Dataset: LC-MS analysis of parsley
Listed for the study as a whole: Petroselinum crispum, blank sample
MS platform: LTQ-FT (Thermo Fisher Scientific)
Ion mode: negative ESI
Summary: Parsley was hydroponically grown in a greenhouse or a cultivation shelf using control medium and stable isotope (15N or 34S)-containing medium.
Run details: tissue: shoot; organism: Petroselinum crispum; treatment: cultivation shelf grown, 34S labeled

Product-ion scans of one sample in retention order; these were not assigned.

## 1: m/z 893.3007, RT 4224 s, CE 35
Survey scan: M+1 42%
**Vs over 50%** 845.3589 / 875.3558
**S 15 to 50%** 697.3714 / 717.3087 / 751.1591 / 874.5945
**M 4 to 15%** 395.2727 / 501.1182 / 519.2100 / 537.2211 / 573.4418 / 713.1967 / 747.5178 / 857.4180

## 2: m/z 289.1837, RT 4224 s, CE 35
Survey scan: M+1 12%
**Vs over 50%** 271.2997

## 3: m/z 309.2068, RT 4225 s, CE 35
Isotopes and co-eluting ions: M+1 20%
**Vs over 50%** 291.2948
**S 15 to 50%** 183.0534 / 239.1604
**M 4 to 15%** 195.2425 / 209.1659 / 221.1723 / 229.2478 / 273.2604

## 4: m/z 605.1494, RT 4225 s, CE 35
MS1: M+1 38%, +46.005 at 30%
**Vs over 50%** 269.1099 / 563.3466
**S 15 to 50%** 473.1496 / 545.3124
**M 4 to 15%** 443.2112 / 586.5464

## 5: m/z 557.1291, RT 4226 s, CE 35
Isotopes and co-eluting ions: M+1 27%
**Vs over 50%** 513.2098

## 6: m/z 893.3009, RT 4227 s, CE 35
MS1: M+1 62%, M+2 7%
**Vs over 50%** 697.2441 / 875.3707
**S 15 to 50%** 717.3676 / 751.2451 / 845.3840
**M 4 to 15%** 417.1830 / 489.4435 / 519.2081 / 537.3583 / 699.4894 / 747.3836 / 769.4833 / 820.3299 / 829.4025

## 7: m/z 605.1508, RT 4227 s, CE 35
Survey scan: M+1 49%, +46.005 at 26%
**Vs over 50%** 269.0707 / 563.2739
**S 15 to 50%** 473.2619 / 545.1945
**M 4 to 15%** 311.1811

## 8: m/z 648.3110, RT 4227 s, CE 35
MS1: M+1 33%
**Vs over 50%** 272.0798
**S 15 to 50%** 375.3697
**M 4 to 15%** 254.0813 / 308.0742 / 516.2883 / 586.2226 / 630.3099

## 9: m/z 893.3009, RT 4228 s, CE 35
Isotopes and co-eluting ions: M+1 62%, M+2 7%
**Vs over 50%** 697.1964 / 875.3227 / 876.4769
**S 15 to 50%** 698.2575 / 717.4872 / 718.4135 / 747.2365 / 751.5146 / 845.4827 / 846.4886
**M 4 to 15%** 519.6271 / 752.4030 / 813.5685 / 848.0526

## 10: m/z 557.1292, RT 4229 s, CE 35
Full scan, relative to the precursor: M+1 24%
**Vs over 50%** 513.2366

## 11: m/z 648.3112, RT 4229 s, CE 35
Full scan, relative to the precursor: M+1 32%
**Vs over 50%** 272.1345
**S 15 to 50%** 254.0779 / 375.3329
**M 4 to 15%** 308.2508 / 601.6760 / 631.0174

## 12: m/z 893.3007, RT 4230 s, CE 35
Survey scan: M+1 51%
**Vs over 50%** 697.2520 / 845.2939 / 875.3033
**S 15 to 50%** 717.3024 / 728.6313 / 751.1703 / 813.3592 / 857.4078
**M 4 to 15%** 489.3815 / 501.1506 / 520.8049 / 696.1505 / 699.5176 / 848.1873
